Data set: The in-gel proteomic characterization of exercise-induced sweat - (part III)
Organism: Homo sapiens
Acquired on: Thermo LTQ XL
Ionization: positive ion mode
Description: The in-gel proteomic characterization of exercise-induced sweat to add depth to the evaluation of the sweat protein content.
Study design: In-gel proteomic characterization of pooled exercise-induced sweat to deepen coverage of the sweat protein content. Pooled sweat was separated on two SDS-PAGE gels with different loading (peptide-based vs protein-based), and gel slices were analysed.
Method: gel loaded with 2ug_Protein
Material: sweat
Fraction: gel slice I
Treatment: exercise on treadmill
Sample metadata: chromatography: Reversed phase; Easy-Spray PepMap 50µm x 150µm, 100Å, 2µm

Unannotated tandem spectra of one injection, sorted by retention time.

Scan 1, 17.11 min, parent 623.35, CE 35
Low, 0-5%: m/z 392.37, 460.44, 510.48, 520.47, 588.42, 604.31, 605.42
High, 30-100%: m/z 495.34

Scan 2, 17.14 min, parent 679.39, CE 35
Mid, 5-30%: m/z 226.16, 394.25, 463.30, 523.45, 619.39, 645.48, 660.58
High, 30-100%: m/z 497.42, 661.59, 662.49

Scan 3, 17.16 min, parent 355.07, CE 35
Low, 0-5%: m/z 197.13, 224.18, 269.10, 336.30, 338.41, 339.13, 346.54
Mid, 5-30%: m/z 284.92, 337.27
High, 30-100%: m/z 266.95

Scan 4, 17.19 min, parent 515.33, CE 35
Mid, 5-30%: m/z 225.22, 274.16, 341.17
High, 30-100%: m/z 175.06, 242.10, 257.14, 480.37, 481.36, 497.48, 498.40

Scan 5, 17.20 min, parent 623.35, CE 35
Low, 0-5%: m/z 392.41, 460.41, 510.47, 520.49, 587.79, 588.56, 604.41, 605.44
High, 30-100%: m/z 495.35

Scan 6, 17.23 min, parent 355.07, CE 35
Low, 0-5%: m/z 224.28, 269.08, 338.32, 339.23
Mid, 5-30%: m/z 284.94, 336.74, 337.35
High, 30-100%: m/z 267.03

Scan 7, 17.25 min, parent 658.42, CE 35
Mid, 5-30%: m/z 303.20, 304.26, 349.38, 417.39, 530.49, 614.55, 640.43
High, 30-100%: m/z 416.30, 462.41, 638.53

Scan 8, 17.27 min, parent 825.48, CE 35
Mid, 5-30%: m/z 512.46, 532.43, 550.44, 711.24
High, 30-100%: m/z 413.39, 679.46, 689.31, 789.59, 806.81, 807.61

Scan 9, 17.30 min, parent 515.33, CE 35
Mid, 5-30%: m/z 225.00, 274.19, 341.20, 497.39
High, 30-100%: m/z 175.10, 242.14, 257.20, 480.35, 481.36, 498.40

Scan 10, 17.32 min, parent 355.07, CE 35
Low, 0-5%: m/z 224.19, 269.11, 336.33, 338.41, 339.24, 346.01
Mid, 5-30%: m/z 284.91, 337.27
High, 30-100%: m/z 267.05

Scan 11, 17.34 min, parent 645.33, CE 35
Mid, 5-30%: m/z 361.30, 418.32, 459.36, 477.30, 625.41
High, 30-100%: m/z 346.26, 392.41, 449.41, 610.48, 627.46

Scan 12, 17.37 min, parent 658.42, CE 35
Mid, 5-30%: m/z 303.28, 349.30, 417.40, 530.42, 614.61, 639.66
High, 30-100%: m/z 416.35, 462.46, 638.51, 640.46

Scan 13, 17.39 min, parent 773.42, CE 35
High, 30-100%: m/z 474.30, 520.35, 605.56, 658.60, 659.57, 677.49, 751.51, 753.73, 754.64, 755.50

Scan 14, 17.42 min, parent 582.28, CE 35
Low, 0-5%: m/z 308.16, 383.24, 436.31, 572.81
Mid, 5-30%: m/z 297.23, 521.26, 522.43, 563.60, 564.43
High, 30-100%: m/z 454.28

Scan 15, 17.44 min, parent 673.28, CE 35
Mid, 5-30%: m/z 575.34, 612.68, 656.49, 658.59, 661.31
High, 30-100%: m/z 559.42, 613.34, 654.62, 655.47, 663.60

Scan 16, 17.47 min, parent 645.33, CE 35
Mid, 5-30%: m/z 361.26, 477.25, 626.50
High, 30-100%: m/z 346.23, 392.40, 418.29, 449.41, 610.42, 625.35, 627.47

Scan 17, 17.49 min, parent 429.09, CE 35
Low, 0-5%: m/z 318.93, 335.09, 410.39, 419.52
Mid, 5-30%: m/z 293.00, 314.95, 358.17, 358.94, 411.19
High, 30-100%: m/z 341.06

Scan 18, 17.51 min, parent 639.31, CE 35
Mid, 5-30%: m/z 453.31, 492.54, 509.64, 511.55, 586.38, 603.79
High, 30-100%: m/z 510.58, 604.47, 620.51, 621.45

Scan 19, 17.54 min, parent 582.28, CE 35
Low, 0-5%: m/z 297.18, 308.22, 383.26, 436.33, 561.69
Mid, 5-30%: m/z 521.31, 522.47, 563.53, 564.46
High, 30-100%: m/z 454.30

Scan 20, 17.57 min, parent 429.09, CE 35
Low, 0-5%: m/z 359.04, 412.12, 420.27
Mid, 5-30%: m/z 292.93, 315.12, 318.88, 358.43, 410.27, 411.23
High, 30-100%: m/z 341.07

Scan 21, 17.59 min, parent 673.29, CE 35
Mid, 5-30%: m/z 491.38, 558.53, 629.38, 637.22, 656.36, 664.16
High, 30-100%: m/z 559.39, 613.46, 654.41, 655.53

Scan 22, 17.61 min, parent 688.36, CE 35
Mid, 5-30%: m/z 408.37, 454.32, 542.31, 652.31, 653.48, 671.57
High, 30-100%: m/z 524.44, 525.44, 669.61, 670.52

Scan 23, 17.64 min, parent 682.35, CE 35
Mid, 5-30%: m/z 518.44, 553.57, 628.54, 646.43, 647.54
High, 30-100%: m/z 508.26, 536.29, 554.35, 663.93, 664.57

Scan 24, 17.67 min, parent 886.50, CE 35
Mid, 5-30%: m/z 325.19, 540.42, 618.49, 635.42, 653.43, 842.68, 868.57
High, 30-100%: m/z 558.43, 636.46, 672.51

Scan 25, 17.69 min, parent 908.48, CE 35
Low, 0-5%: m/z 452.31, 675.40, 718.47, 890.71, 891.62
Mid, 5-30%: m/z 647.46, 736.49, 762.53, 864.62
High, 30-100%: m/z 780.53

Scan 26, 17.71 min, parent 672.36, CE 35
Mid, 5-30%: m/z 422.26, 444.23, 461.35, 526.36
High, 30-100%: m/z 322.26, 340.30, 439.31, 558.45, 654.53, 655.55

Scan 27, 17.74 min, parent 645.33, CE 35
Mid, 5-30%: m/z 361.33, 459.36, 477.31, 626.55
High, 30-100%: m/z 346.22, 392.27, 418.34, 449.33, 610.43, 627.41

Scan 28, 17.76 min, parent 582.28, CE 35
Low, 0-5%: m/z 308.15, 383.31, 572.99
Mid, 5-30%: m/z 297.25, 453.58, 521.32, 522.32, 563.54, 564.45
High, 30-100%: m/z 454.31

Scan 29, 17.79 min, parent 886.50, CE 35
Mid, 5-30%: m/z 325.19, 540.45, 618.45, 635.42, 653.44, 842.51, 868.56
High, 30-100%: m/z 558.42, 636.43, 672.50

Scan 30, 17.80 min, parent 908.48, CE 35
Low, 0-5%: m/z 452.35, 675.56, 718.52, 890.65, 891.70
Mid, 5-30%: m/z 647.54, 736.54, 762.53, 864.61
High, 30-100%: m/z 780.49

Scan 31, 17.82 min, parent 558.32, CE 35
Mid, 5-30%: m/z 315.15, 394.28, 430.24, 539.79
High, 30-100%: m/z 226.07, 325.17, 333.24, 412.22, 523.39, 540.45

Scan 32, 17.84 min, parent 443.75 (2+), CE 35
Mid, 5-30%: m/z 187.18, 215.03, 234.16, 315.20, 329.09, 425.29, 426.28, 558.44, 673.45
High, 30-100%: m/z 672.49

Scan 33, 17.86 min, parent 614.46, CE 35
Mid, 5-30%: m/z 197.20, 337.28, 355.38, 373.28, 440.52, 450.37, 485.45
High, 30-100%: m/z 468.43, 486.41, 596.48

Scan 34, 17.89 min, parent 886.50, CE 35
Mid, 5-30%: m/z 325.21, 540.44, 618.41, 635.42, 653.43, 868.58, 869.62
High, 30-100%: m/z 558.44, 636.45, 672.43

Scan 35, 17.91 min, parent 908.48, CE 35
Low, 0-5%: m/z 452.35, 675.50, 718.48, 890.74, 891.63
Mid, 5-30%: m/z 647.51, 736.51, 762.53, 864.56
High, 30-100%: m/z 780.50

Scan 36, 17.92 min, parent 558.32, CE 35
Mid, 5-30%: m/z 315.20, 394.29, 430.32, 539.83
High, 30-100%: m/z 226.13, 325.22, 333.24, 412.32, 523.39, 540.48

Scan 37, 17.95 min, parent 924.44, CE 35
Low, 0-5%: m/z 906.01, 907.57
Mid, 5-30%: m/z 645.39, 663.45, 796.53, 906.69
High, 30-100%: m/z 693.38, 850.53, 880.54, 894.57

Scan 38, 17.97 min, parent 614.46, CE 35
Mid, 5-30%: m/z 197.19, 242.26, 337.28, 355.26, 373.33, 440.44, 450.39
High, 30-100%: m/z 468.43, 486.48, 596.44

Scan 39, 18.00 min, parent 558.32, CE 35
Mid, 5-30%: m/z 315.21, 394.29, 430.47, 541.37
High, 30-100%: m/z 226.14, 325.22, 333.26, 412.33, 523.39, 540.33

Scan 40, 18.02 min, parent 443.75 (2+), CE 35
Mid, 5-30%: m/z 187.09, 210.10, 215.02, 234.16, 315.30, 329.13, 425.28, 426.28, 558.36
High, 30-100%: m/z 672.52

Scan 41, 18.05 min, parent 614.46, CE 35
Mid, 5-30%: m/z 197.16, 337.27, 338.27, 355.27, 373.42, 440.45, 450.39
High, 30-100%: m/z 468.45, 486.38, 596.46

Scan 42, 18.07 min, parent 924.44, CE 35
Low, 0-5%: m/z 704.43, 862.50
Mid, 5-30%: m/z 645.43, 663.42, 796.48, 906.59
High, 30-100%: m/z 693.46, 850.61, 880.54, 894.49

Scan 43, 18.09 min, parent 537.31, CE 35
Low, 0-5%: m/z 282.14, 478.30, 493.34, 520.34, 527.26, 528.13
Mid, 5-30%: m/z 381.26
High, 30-100%: m/z 477.35, 519.38

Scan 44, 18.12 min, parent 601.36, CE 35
Mid, 5-30%: m/z 353.29, 374.33, 427.31, 437.33
High, 30-100%: m/z 299.10, 370.24, 398.21, 431.37, 566.41, 583.47

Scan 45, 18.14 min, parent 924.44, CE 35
Low, 0-5%: m/z 862.54
Mid, 5-30%: m/z 645.38, 663.41, 796.64, 894.61, 905.92, 906.71
High, 30-100%: m/z 693.42, 850.55, 880.55

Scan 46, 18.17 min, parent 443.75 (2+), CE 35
Mid, 5-30%: m/z 187.19, 215.04, 216.17, 307.05, 329.11, 425.37, 426.27, 558.43, 673.55
High, 30-100%: m/z 672.49

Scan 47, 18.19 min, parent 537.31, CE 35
Low, 0-5%: m/z 282.15, 363.34, 478.31, 493.46, 528.02
Mid, 5-30%: m/z 381.25, 518.72, 520.37
High, 30-100%: m/z 477.30, 519.34

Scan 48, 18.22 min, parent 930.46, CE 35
Mid, 5-30%: m/z 647.47, 699.43, 868.62, 911.76, 912.66, 913.60
High, 30-100%: m/z 856.53, 886.62, 900.56, 910.47

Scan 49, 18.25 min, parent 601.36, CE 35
Mid, 5-30%: m/z 204.21, 353.27, 427.30, 437.33
High, 30-100%: m/z 299.15, 370.24, 398.21, 431.35, 566.41, 583.44

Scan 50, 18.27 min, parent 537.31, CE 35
Low, 0-5%: m/z 282.15, 363.13, 478.30, 493.49, 527.64
Mid, 5-30%: m/z 381.29, 518.78, 520.36
High, 30-100%: m/z 477.32, 519.41

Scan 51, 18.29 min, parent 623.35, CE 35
Low, 0-5%: m/z 392.25, 460.38, 477.44, 588.40, 604.46, 605.46, 613.63
High, 30-100%: m/z 495.37

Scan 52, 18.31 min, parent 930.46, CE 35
Mid, 5-30%: m/z 647.62, 699.48, 856.07, 856.72, 910.52, 911.61, 913.63
High, 30-100%: m/z 886.51, 900.61, 912.59

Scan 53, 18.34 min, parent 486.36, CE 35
Mid, 5-30%: m/z 147.16, 199.16, 242.16, 295.12, 340.20, 373.29, 463.86, 468.32
High, 30-100%: m/z 227.04, 260.17

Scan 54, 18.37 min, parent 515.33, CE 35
Mid, 5-30%: m/z 225.07, 274.19, 341.15
High, 30-100%: m/z 175.04, 242.10, 257.26, 480.53, 481.42, 497.57, 498.39

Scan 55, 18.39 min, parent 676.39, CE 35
High, 30-100%: m/z 258.14, 270.04, 276.17, 287.98, 389.29, 401.36, 502.33, 512.41, 530.31, 658.44

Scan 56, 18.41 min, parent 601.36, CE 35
Mid, 5-30%: m/z 353.20, 398.17, 427.36, 437.38, 455.34
High, 30-100%: m/z 299.11, 370.22, 431.28, 566.40, 583.48

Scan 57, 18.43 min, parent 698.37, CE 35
Low, 0-5%: m/z 395.32, 423.35, 441.33, 524.31, 540.39, 668.50, 679.83
Mid, 5-30%: m/z 552.33, 680.52
High, 30-100%: m/z 570.39

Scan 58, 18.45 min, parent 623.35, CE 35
Low, 0-5%: m/z 392.40, 460.40, 477.38, 588.54, 604.61, 605.46, 614.04
High, 30-100%: m/z 495.31

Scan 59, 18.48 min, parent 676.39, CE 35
High, 30-100%: m/z 258.15, 269.99, 276.19, 288.02, 389.24, 401.15, 502.51, 512.31, 530.33, 658.41

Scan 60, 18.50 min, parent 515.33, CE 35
Mid, 5-30%: m/z 225.07, 274.20, 341.20
High, 30-100%: m/z 175.08, 242.07, 257.12, 480.52, 481.44, 497.51, 498.43

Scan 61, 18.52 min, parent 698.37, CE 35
Low, 0-5%: m/z 395.30, 423.32, 441.31, 524.39, 540.41, 668.41, 679.99
Mid, 5-30%: m/z 552.34, 680.62
High, 30-100%: m/z 570.32

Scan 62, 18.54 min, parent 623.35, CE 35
Low, 0-5%: m/z 392.36, 460.31, 588.49, 604.43, 605.42, 614.23
High, 30-100%: m/z 495.33

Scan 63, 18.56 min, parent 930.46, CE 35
Mid, 5-30%: m/z 647.62, 699.50, 885.98, 911.65, 913.66
High, 30-100%: m/z 856.55, 886.61, 900.69, 910.53, 912.60

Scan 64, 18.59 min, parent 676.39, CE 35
High, 30-100%: m/z 258.16, 270.02, 276.30, 287.97, 389.31, 401.24, 502.37, 512.26, 530.29, 658.45

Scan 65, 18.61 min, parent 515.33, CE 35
Mid, 5-30%: m/z 225.12, 274.22, 341.15
High, 30-100%: m/z 175.10, 242.12, 257.19, 480.45, 481.40, 497.51, 498.41

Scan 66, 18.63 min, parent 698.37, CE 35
Low, 0-5%: m/z 395.28, 423.25, 441.43, 524.44, 540.42, 668.48, 679.83
Mid, 5-30%: m/z 552.36, 680.50
High, 30-100%: m/z 570.39

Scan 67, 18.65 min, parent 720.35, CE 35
Mid, 5-30%: m/z 423.33, 544.34, 556.41, 573.75, 672.41, 684.48, 701.66
High, 30-100%: m/z 574.43, 690.43, 702.48

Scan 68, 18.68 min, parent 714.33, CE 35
Low, 0-5%: m/z 695.31
Mid, 5-30%: m/z 538.30, 556.36, 568.25, 586.40, 609.39, 654.49
High, 30-100%: m/z 666.44, 684.42, 696.48

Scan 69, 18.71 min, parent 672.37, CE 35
Mid, 5-30%: m/z 422.30, 444.30, 461.26, 526.34
High, 30-100%: m/z 322.22, 340.21, 439.26, 558.34, 654.47, 655.44

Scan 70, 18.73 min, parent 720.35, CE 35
Mid, 5-30%: m/z 423.23, 526.40, 544.36, 556.43, 672.45, 684.42, 701.81
High, 30-100%: m/z 574.39, 690.47, 702.49

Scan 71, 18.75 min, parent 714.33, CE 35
Mid, 5-30%: m/z 457.25, 538.31, 556.27, 568.26, 586.28, 654.53, 695.58, 696.40
High, 30-100%: m/z 666.42, 684.38

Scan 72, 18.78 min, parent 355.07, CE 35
Low, 0-5%: m/z 224.07, 268.94, 336.48, 338.41, 339.15, 345.98
Mid, 5-30%: m/z 284.92, 337.31
High, 30-100%: m/z 267.01

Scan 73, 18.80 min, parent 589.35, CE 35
High, 30-100%: m/z 258.13, 276.28, 314.13, 389.33, 443.33, 475.02, 553.25, 570.68, 571.48, 572.41

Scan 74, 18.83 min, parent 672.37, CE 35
Mid, 5-30%: m/z 422.28, 444.35, 461.38, 558.47, 653.90
High, 30-100%: m/z 322.16, 340.16, 439.22, 654.61, 655.51

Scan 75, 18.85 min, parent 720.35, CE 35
Mid, 5-30%: m/z 423.31, 544.42, 556.36, 672.49, 684.37, 689.82, 701.77
High, 30-100%: m/z 574.38, 690.58, 702.51

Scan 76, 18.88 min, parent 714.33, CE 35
Mid, 5-30%: m/z 538.34, 556.29, 568.50, 585.87, 586.50, 654.41, 695.58, 696.43
High, 30-100%: m/z 666.43, 684.37

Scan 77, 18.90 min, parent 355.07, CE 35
Low, 0-5%: m/z 269.25, 336.38, 338.40, 339.13, 345.59
Mid, 5-30%: m/z 284.93, 337.22
High, 30-100%: m/z 267.05

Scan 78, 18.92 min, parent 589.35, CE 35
High, 30-100%: m/z 243.14, 258.20, 276.18, 314.12, 389.26, 443.27, 474.97, 553.26, 571.33, 572.30

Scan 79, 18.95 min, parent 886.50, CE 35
Mid, 5-30%: m/z 325.35, 540.42, 618.50, 635.42, 653.42, 842.60, 868.61
High, 30-100%: m/z 558.48, 636.44, 672.52

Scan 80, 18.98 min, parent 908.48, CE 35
Low, 0-5%: m/z 675.51, 677.44, 718.52, 891.65
Mid, 5-30%: m/z 647.47, 736.50, 762.47, 864.62, 890.63
High, 30-100%: m/z 780.51

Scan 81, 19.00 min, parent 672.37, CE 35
Mid, 5-30%: m/z 322.23, 333.30, 422.35, 444.27, 461.30
High, 30-100%: m/z 340.18, 439.28, 558.50, 654.50, 655.49

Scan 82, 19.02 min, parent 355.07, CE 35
Low, 0-5%: m/z 269.02, 336.31, 338.25, 339.17, 346.43
Mid, 5-30%: m/z 284.90, 337.23
High, 30-100%: m/z 267.05

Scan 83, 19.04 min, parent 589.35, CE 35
High, 30-100%: m/z 243.22, 258.17, 276.15, 389.29, 475.09, 553.39, 571.47, 572.39, 579.61, 580.57

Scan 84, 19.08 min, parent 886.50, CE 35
Mid, 5-30%: m/z 325.13, 514.45, 618.35, 635.36, 653.42, 868.65
High, 30-100%: m/z 513.46, 558.42, 636.40, 672.48

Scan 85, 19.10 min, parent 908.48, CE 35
Low, 0-5%: m/z 452.33, 675.55, 677.48, 891.60
Mid, 5-30%: m/z 647.51, 736.46, 762.46, 864.63, 890.51
High, 30-100%: m/z 780.50

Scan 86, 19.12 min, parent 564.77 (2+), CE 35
Mid, 5-30%: m/z 246.19, 483.17, 546.85, 598.13, 757.53, 814.47, 865.38, 885.64
High, 30-100%: m/z 513.46, 628.43

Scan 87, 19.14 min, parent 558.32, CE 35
Mid, 5-30%: m/z 394.18, 430.33, 548.50
High, 30-100%: m/z 226.08, 325.17, 333.25, 412.25, 523.42, 539.85, 540.47

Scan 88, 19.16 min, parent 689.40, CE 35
High, 30-100%: m/z 331.24, 339.29, 430.24, 444.36, 519.49, 543.32, 575.27, 670.60, 671.47, 672.41

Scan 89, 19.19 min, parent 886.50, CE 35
Mid, 5-30%: m/z 325.33, 514.43, 618.49, 635.35, 636.40, 653.38, 672.54, 868.59
High, 30-100%: m/z 513.45, 558.41

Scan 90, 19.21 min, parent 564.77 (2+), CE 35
Mid, 5-30%: m/z 246.14, 354.13, 483.18, 547.11, 598.18, 757.51, 814.47, 885.55
High, 30-100%: m/z 513.43, 628.43

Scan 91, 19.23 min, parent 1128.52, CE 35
Low, 0-5%: m/z 453.40, 495.41, 496.34, 628.48, 999.72, 1093.64, 1111.73
High, 30-100%: m/z 513.40, 1110.62

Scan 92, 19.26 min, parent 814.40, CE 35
Low, 0-5%: m/z 495.40, 496.45, 628.45, 779.45, 796.52, 797.47
High, 30-100%: m/z 513.40

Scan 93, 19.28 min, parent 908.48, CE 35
Low, 0-5%: m/z 675.52, 677.50, 718.48, 891.69
Mid, 5-30%: m/z 647.53, 736.52, 762.48, 864.60, 890.59
High, 30-100%: m/z 780.47

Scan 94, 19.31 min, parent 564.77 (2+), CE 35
Mid, 5-30%: m/z 246.17, 354.12, 483.11, 546.78, 598.25, 814.53, 865.31, 885.55
High, 30-100%: m/z 513.40, 628.41

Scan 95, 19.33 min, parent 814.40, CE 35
Low, 0-5%: m/z 339.31, 495.53, 496.56, 628.43, 779.51, 795.48, 796.54, 797.56
High, 30-100%: m/z 513.38

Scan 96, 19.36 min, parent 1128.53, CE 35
Low, 0-5%: m/z 453.37, 495.36, 496.48, 628.46, 999.70, 1084.58, 1093.82, 1111.66
High, 30-100%: m/z 513.40, 1110.57

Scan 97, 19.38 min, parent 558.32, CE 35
Mid, 5-30%: m/z 394.23, 430.38, 548.59
High, 30-100%: m/z 226.08, 325.23, 333.22, 412.30, 523.42, 539.83, 540.49

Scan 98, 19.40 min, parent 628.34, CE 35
Low, 0-5%: m/z 416.28, 591.41, 597.54, 605.48, 609.43, 611.44, 618.19, 618.79
Mid, 5-30%: m/z 610.46
High, 30-100%: m/z 513.37

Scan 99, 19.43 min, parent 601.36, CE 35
Mid, 5-30%: m/z 299.20, 427.26, 437.33, 590.84
High, 30-100%: m/z 370.39, 398.24, 431.38, 566.46, 583.45, 586.32

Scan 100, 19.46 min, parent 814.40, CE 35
Low, 0-5%: m/z 453.46, 495.43, 496.42, 628.53, 779.43, 796.35, 797.45
High, 30-100%: m/z 513.42

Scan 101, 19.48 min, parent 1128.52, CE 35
Low, 0-5%: m/z 495.59, 496.51, 628.48, 885.55, 1092.89, 1093.70
Mid, 5-30%: m/z 999.68, 1111.59
High, 30-100%: m/z 513.40, 1110.61

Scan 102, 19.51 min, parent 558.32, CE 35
Mid, 5-30%: m/z 394.28, 430.20, 539.34, 548.99
High, 30-100%: m/z 226.08, 325.29, 333.28, 412.23, 523.43, 540.44

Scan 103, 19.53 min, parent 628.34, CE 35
Low, 0-5%: m/z 416.33, 591.41, 597.46, 609.62, 610.51, 611.42, 618.62
High, 30-100%: m/z 513.37

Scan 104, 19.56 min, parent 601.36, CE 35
Mid, 5-30%: m/z 374.28, 398.27, 427.21, 437.30, 566.46, 586.38
High, 30-100%: m/z 299.05, 370.22, 431.48, 583.51

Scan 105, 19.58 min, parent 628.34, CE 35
Low, 0-5%: m/z 416.33, 597.44, 611.45, 618.64, 619.53
Mid, 5-30%: m/z 609.63, 610.47
High, 30-100%: m/z 513.40

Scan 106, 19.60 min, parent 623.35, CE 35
Low, 0-5%: m/z 392.51, 460.30, 588.45, 604.48, 606.17, 613.38, 615.16
Mid, 5-30%: m/z 605.36, 614.16
High, 30-100%: m/z 495.34

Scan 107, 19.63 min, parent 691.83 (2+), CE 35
Mid, 5-30%: m/z 540.34, 651.37
High, 30-100%: m/z 427.27, 597.98, 606.92, 673.26, 674.26, 683.04, 854.48, 956.52

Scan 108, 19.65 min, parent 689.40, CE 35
Mid, 5-30%: m/z 543.23
High, 30-100%: m/z 331.16, 339.27, 430.27, 515.23, 519.43, 575.40, 670.51, 671.44, 672.42

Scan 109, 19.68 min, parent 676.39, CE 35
High, 30-100%: m/z 258.17, 270.21, 276.18, 288.16, 389.29, 401.14, 502.40, 512.32, 530.34, 658.49

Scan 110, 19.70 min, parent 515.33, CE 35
Mid, 5-30%: m/z 274.16, 341.23, 496.47
High, 30-100%: m/z 175.11, 242.03, 257.32, 480.39, 481.37, 497.40, 498.39

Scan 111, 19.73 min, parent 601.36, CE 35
Mid, 5-30%: m/z 353.28, 427.26, 437.31, 590.92
High, 30-100%: m/z 299.09, 370.20, 398.18, 431.33, 566.43, 583.39

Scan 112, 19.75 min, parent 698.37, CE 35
Low, 0-5%: m/z 395.29, 423.25, 441.29, 540.32, 650.46, 668.47, 679.50
Mid, 5-30%: m/z 552.35, 680.46
High, 30-100%: m/z 570.40

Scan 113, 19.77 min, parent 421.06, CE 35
Low, 0-5%: m/z 178.10, 349.11, 386.36
Mid, 5-30%: m/z 307.16, 402.34, 403.34, 404.13, 411.50, 412.33
High, 30-100%: m/z 209.96

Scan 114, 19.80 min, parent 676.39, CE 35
High, 30-100%: m/z 258.17, 270.02, 276.12, 288.08, 389.32, 401.13, 502.37, 512.28, 530.31, 658.36

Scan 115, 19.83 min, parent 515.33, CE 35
Mid, 5-30%: m/z 274.18, 341.27
High, 30-100%: m/z 175.08, 242.06, 257.22, 480.45, 481.46, 496.57, 497.54, 498.44

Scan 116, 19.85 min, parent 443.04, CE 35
Mid, 5-30%: m/z 155.97, 232.12, 265.00, 323.07, 335.99, 424.29, 425.29
High, 30-100%: m/z 200.01, 266.01, 426.12

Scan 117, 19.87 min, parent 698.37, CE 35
Low, 0-5%: m/z 395.26, 423.26, 441.39, 540.40, 650.40, 668.46, 679.66
Mid, 5-30%: m/z 552.43, 680.50
High, 30-100%: m/z 570.38

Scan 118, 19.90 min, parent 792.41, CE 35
Mid, 5-30%: m/z 349.15, 420.20
High, 30-100%: m/z 406.26, 533.17, 566.45, 618.42, 646.35, 773.85, 774.72, 775.49
